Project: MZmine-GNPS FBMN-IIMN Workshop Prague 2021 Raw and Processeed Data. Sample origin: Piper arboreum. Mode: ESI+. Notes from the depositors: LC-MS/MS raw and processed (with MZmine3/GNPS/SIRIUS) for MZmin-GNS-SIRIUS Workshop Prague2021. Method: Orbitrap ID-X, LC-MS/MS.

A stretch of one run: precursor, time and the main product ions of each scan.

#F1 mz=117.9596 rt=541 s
Ion m/z	rel. int.
94.9432	2.2
76.9326	4.2
59.0727	68.2
58.0648	100.0

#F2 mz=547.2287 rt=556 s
Ion m/z	rel. int.
209.0810	90.4
194.0578	2.1
177.0549	10.7
167.0703	100.0

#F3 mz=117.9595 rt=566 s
Ion m/z	rel. int.
94.9432	2.5
76.9326	5.1
59.9299	2.2
59.0727	66.8
58.0648	100.0

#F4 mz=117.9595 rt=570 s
Ion m/z	rel. int.
94.9431	2.3
76.9326	5.5
59.0726	66.2
58.0648	100.0

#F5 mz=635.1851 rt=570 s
Ion m/z	rel. int.
603.1595	9.3
522.1370	35.6
490.1098	100.0
446.1190	20.3
409.0870	7.3
377.0620	29.7
333.0735	6.2
330.0920	6.2
329.0866	8.7
270.0742	11.5
241.7937	5.4
217.7492	5.1

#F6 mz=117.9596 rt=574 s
Ion m/z	rel. int.
94.9437	2.6
76.9331	4.6
59.0730	62.9
58.0652	100.0

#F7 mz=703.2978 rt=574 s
Ion m/z	rel. int.
703.3083	100.0
675.2781	2.0
674.2688	79.6
659.2642	9.5
658.2740	7.6
657.2656	12.9
646.2678	1.9
631.2497	24.8
630.2399	1.8
629.2340	4.1
617.2669	2.1
616.2593	1.8
615.2554	2.5
587.2594	3.4
573.2068	12.4
557.2178	3.5
556.2030	2.4
555.1962	36.1
529.2154	2.6
524.1795	1.7
515.1967	1.9
514.1928	1.8
513.1850	3.0
497.1912	5.8
496.1815	1.7
495.1750	6.9
485.1914	2.9
445.1944	12.4

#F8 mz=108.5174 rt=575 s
Ion m/z	rel. int.
94.0122	28.1
93.0570	29.9
85.0066	56.0
68.9424	60.7
67.0539	100.0
65.0383	58.8

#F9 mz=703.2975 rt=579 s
Ion m/z	rel. int.
703.3079	78.9
685.2964	60.4
659.2792	8.9
658.2729	79.8
657.2656	100.0
657.1351	2.6
657.0710	2.1
644.2574	5.4
633.2644	9.8
630.2418	23.0
629.2346	13.2
627.2548	2.8
601.2404	2.2
585.2442	2.8
573.2416	4.4
557.2111	16.1
556.2037	22.9
542.1884	2.7
529.1796	2.1
528.1725	2.8
515.2017	2.5
511.2049	2.0
499.2049	2.5
498.1978	4.4
497.1898	25.7
483.1744	3.6
469.1577	2.8

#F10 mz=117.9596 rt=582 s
Ion m/z	rel. int.
94.9439	2.8
76.9331	4.5
59.0731	66.0
58.0652	100.0

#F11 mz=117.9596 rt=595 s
Ion m/z	rel. int.
94.9430	2.1
76.9326	5.1
59.9299	2.2
59.0727	64.8
58.0648	100.0

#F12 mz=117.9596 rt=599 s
Ion m/z	rel. int.
94.9439	2.1
76.9331	5.3
59.0731	67.8
58.0652	100.0

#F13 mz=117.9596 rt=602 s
Ion m/z	rel. int.
95.0487	3.1
94.9432	3.3
76.9326	6.0
59.9300	3.0
59.0727	65.7
58.0648	100.0

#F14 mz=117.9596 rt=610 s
Ion m/z	rel. int.
95.0494	2.1
94.9439	2.3
76.9331	4.9
59.9304	2.4
59.0731	68.2
58.0652	100.0

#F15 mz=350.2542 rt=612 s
Ion m/z	rel. int.
171.1198	28.4
156.1197	7.3
143.0883	36.8
135.0833	20.4
133.1039	100.0
121.0675	4.8
117.0723	5.9
115.0934	71.5
109.0312	15.1
107.0518	12.2
105.0726	47.3
91.0206	8.6
89.0592	6.4
87.0622	16.5
77.0414	3.7

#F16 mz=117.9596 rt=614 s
Ion m/z	rel. int.
94.9431	2.5
76.9326	5.0
59.0726	63.9
58.0648	100.0

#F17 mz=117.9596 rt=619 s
Ion m/z	rel. int.
94.9431	2.9
76.9326	5.8
59.9299	2.1
59.0726	64.7
58.0648	100.0

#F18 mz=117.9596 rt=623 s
Ion m/z	rel. int.
94.9430	2.5
76.9325	5.2
59.9300	2.1
59.0726	63.3
58.0648	100.0

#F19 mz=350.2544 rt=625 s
Ion m/z	rel. int.
289.0973	3.2
270.0522	3.2
205.1504	2.9
171.1204	35.9
156.1207	7.9
143.0892	31.4
140.0956	2.5
135.0839	22.1
133.1046	100.0
132.8655	2.6
128.0894	3.9
121.0686	4.3
115.0940	77.4
109.0316	18.5
107.0523	7.8
105.0732	53.4
103.0576	4.7
91.0209	11.3
87.0625	19.1
75.0262	3.3

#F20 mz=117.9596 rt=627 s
Ion m/z	rel. int.
94.9431	2.5
76.9326	5.3
59.9299	2.5
59.0726	62.8
58.0648	100.0

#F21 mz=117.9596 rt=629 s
Ion m/z	rel. int.
95.0488	2.4
94.9430	3.1
76.9326	5.7
59.9299	2.1
59.0727	65.7
58.0648	100.0

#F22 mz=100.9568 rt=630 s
Ion m/z	rel. int.
60.0444	16.2
59.0605	100.0
59.0321	4.3
58.0288	7.6

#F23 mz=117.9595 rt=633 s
Ion m/z	rel. int.
95.0486	4.0
76.9325	3.3
59.0726	68.5
58.0648	100.0

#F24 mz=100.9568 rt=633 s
Ion m/z	rel. int.
60.0444	13.4
59.0604	100.0
59.0323	3.4
58.0288	6.5

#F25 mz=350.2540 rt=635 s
Ion m/z	rel. int.
301.1991	3.0
211.2236	2.8
171.1197	29.3
156.1201	6.8
148.0465	3.1
143.0882	38.1
135.0832	17.3
133.1038	100.0
133.0338	3.9
128.0887	2.5
117.0725	8.2
115.0933	74.7
109.0310	19.7
107.0518	10.2
105.0724	51.0
95.0852	4.5
93.0696	2.6
91.0203	8.6
89.0594	3.4
87.0620	18.3
77.0414	3.2
75.0257	2.7
69.0699	2.5

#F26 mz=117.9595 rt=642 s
Ion m/z	rel. int.
95.0493	2.3
94.9437	2.7
76.9331	4.7
59.9303	2.4
59.0730	68.4
58.0652	100.0

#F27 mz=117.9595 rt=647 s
Ion m/z	rel. int.
94.9431	2.1
76.9326	5.1
59.9299	2.7
59.0727	66.7
58.0648	100.0

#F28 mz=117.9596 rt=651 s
Ion m/z	rel. int.
94.9434	2.9
76.9327	5.6
59.9300	2.4
59.0728	67.2
58.0649	100.0

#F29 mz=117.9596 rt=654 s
Ion m/z	rel. int.
94.9432	2.9
76.9326	5.1
59.9300	2.3
59.0727	67.3
58.0649	100.0

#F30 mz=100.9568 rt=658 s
Ion m/z	rel. int.
60.0441	13.1
59.0601	100.0
58.0648	3.4
58.0286	4.5

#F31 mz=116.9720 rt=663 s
Ion m/z	rel. int.
100.0275	2.7
91.0223	34.5
82.0171	74.8
74.9749	5.8
73.0118	18.3
71.0487	16.4
64.0069	2.3
62.0017	2.6
56.9645	100.0
53.0383	3.8
52.9963	4.1

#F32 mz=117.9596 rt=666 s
Ion m/z	rel. int.
94.9431	3.0
76.9326	6.1
59.9299	2.6
59.0726	66.7
58.0648	100.0

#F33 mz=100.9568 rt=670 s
Ion m/z	rel. int.
60.0440	14.0
59.0601	100.0
58.0649	3.1
58.0286	3.8

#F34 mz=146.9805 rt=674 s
Ion m/z	rel. int.
132.0678	3.7
124.0146	4.2
123.9640	9.9
106.0648	2.1
105.9534	17.3
105.0697	2.6
95.0488	3.2
91.0539	4.6
79.0539	9.4
78.9968	2.3
64.9269	100.0

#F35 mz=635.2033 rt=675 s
Ion m/z	rel. int.
410.1984	43.3
409.1916	7.4
393.0011	8.5
374.9911	86.0
356.9794	24.8
338.9699	33.8
336.1594	12.2
335.2591	12.4
318.9635	9.0
314.9701	100.0
302.9691	9.0
300.9541	43.9
282.9433	18.1
275.0066	6.6
272.9581	24.1
264.9322	22.2
257.0319	8.0
235.0126	31.5
232.9959	13.2
229.0379	7.9
220.9963	9.8
215.0228	7.3
208.9966	30.2
205.0016	17.2
200.9702	26.6
166.9858	18.8
118.0407	7.1

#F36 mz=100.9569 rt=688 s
Ion m/z	rel. int.
60.0441	13.3
59.0601	100.0
58.0284	3.4
55.0541	2.3

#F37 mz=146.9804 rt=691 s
Ion m/z	rel. int.
132.0679	3.9
124.0144	2.7
123.9639	10.4
106.0646	2.1
105.9534	14.8
105.0696	2.1
95.0488	3.2
91.0539	2.4
79.0538	8.4
64.9269	100.0

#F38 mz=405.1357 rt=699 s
Ion m/z	rel. int.
394.8243	2.7
382.3835	2.9
213.9308	11.8
211.0996	5.2
181.0526	3.1
173.0475	3.6
170.9940	3.7
157.0159	5.7
155.9950	4.8
155.0364	7.9
154.0147	3.0
153.0204	3.1
145.0154	16.3
143.0000	9.2
141.0204	3.6
140.0002	7.6
133.9743	9.7
131.0000	8.1
128.0001	10.3
115.9637	100.0
113.9636	2.7
89.0170	2.9
74.9370	2.6

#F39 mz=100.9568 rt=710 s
Ion m/z	rel. int.
60.0441	12.0
59.0601	100.0
59.0320	2.7
58.0286	5.2

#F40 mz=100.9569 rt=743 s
Ion m/z	rel. int.
60.0441	13.5
59.0601	100.0
58.0286	3.6

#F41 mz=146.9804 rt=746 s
Ion m/z	rel. int.
132.0679	2.3
123.9639	10.8
105.9534	16.1
79.0538	5.8
64.9269	100.0

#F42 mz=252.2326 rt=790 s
Ion m/z	rel. int.
252.2336	56.3
202.9152	3.0
155.9754	6.3
141.9594	2.9
137.9648	11.1
126.0915	11.3
124.0763	9.3
121.1015	3.3
107.0857	3.8
102.9481	2.8
98.0603	24.1
97.1014	10.5
97.0649	4.1
95.0858	8.6
93.0702	6.1
83.0856	20.8
81.0700	5.5
79.0543	3.4
72.0808	100.0
70.0654	7.3
69.0699	19.3
67.0542	3.6
57.0698	6.8
55.0543	61.1
55.0179	40.4

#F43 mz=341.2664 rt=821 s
Ion m/z	rel. int.
341.2653	100.0
154.1216	11.1
135.0439	5.7
109.1003	7.0
81.0693	6.1

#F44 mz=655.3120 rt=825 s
Ion m/z	rel. int.
640.2854	14.2
637.3002	21.3
619.2905	47.7
608.2585	18.9
605.2750	16.5
595.2917	9.5
593.3109	30.2
591.2724	16.5
580.2620	30.3
578.2875	20.6
577.2779	15.2
564.2726	100.0
563.2652	43.6
561.2855	88.2
560.2800	6.9
559.2689	39.1
549.2650	5.0
536.2432	7.5
533.2572	7.4
520.2816	10.8
517.2234	4.9
515.2422	5.9
491.2449	6.5
477.2292	17.1
475.2119	8.4
473.2352	7.4
463.2116	14.5
433.2374	6.4

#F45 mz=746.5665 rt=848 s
Ion m/z	rel. int.
177.1148	4.9
133.0876	43.5
131.0721	2.3
89.0607	100.0
87.0450	12.9

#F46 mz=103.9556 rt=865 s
Ion m/z	rel. int.
62.9287	100.0
60.9574	59.3
60.0805	47.6
58.0649	40.5

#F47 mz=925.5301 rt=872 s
Ion m/z	rel. int.
571.2026	14.4
570.2061	4.8
558.1961	100.0
557.1967	47.9
556.1954	8.9
478.0850	4.8
312.6803	4.5
202.9823	3.6
116.8931	3.4
111.8692	2.7
109.9101	2.6
106.9781	2.6

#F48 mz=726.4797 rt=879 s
Ion m/z	rel. int.
529.3990	29.7
403.3055	6.0
335.2653	100.0
269.1807	64.0
261.2265	23.0
195.1416	17.0
177.1307	15.6
173.1349	8.2
159.1202	28.8
149.1355	70.6
147.1185	12.7
145.1034	9.9
135.1195	28.4
133.1035	14.3
131.0871	11.9
121.1035	37.9
119.0875	12.6
117.0713	11.4
111.0821	6.2
109.1032	17.9
107.0875	33.1
105.0712	9.4
97.0661	11.1
95.0873	34.1
93.0716	47.3
91.0555	11.6
91.0496	6.0
83.0868	12.1

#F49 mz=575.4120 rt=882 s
Ion m/z	rel. int.
575.4122	100.0
503.8687	4.5
121.1011	4.6
101.0696	4.3
97.1008	4.3
95.0850	11.0
85.9525	4.8
83.0850	7.9
81.0693	11.1
79.0538	4.2

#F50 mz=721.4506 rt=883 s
Ion m/z	rel. int.
541.3956	17.6
335.2630	95.0
281.1791	29.9
261.2245	12.0
207.1412	25.4
189.1303	13.3
171.1194	45.8
161.1346	26.9
159.1189	11.8
149.1355	10.2
147.1188	74.2
145.1033	22.5
143.0874	12.4
135.1186	20.9
133.1029	28.0
131.0874	15.6
129.0714	20.6
121.1027	36.5
119.0869	36.8
117.0715	12.0
109.1025	27.0
107.0868	42.9
105.0711	48.0
95.0866	67.6
95.0502	28.0
93.0710	100.0
91.0553	56.0
83.0866	11.5

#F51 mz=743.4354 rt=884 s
Ion m/z	rel. int.
521.3067	100.0
520.3043	74.0
519.3020	30.2
503.5201	7.4
467.2214	40.9
466.2198	38.0
465.2166	21.8
247.1343	17.8
97.0293	8.0
95.0867	9.4
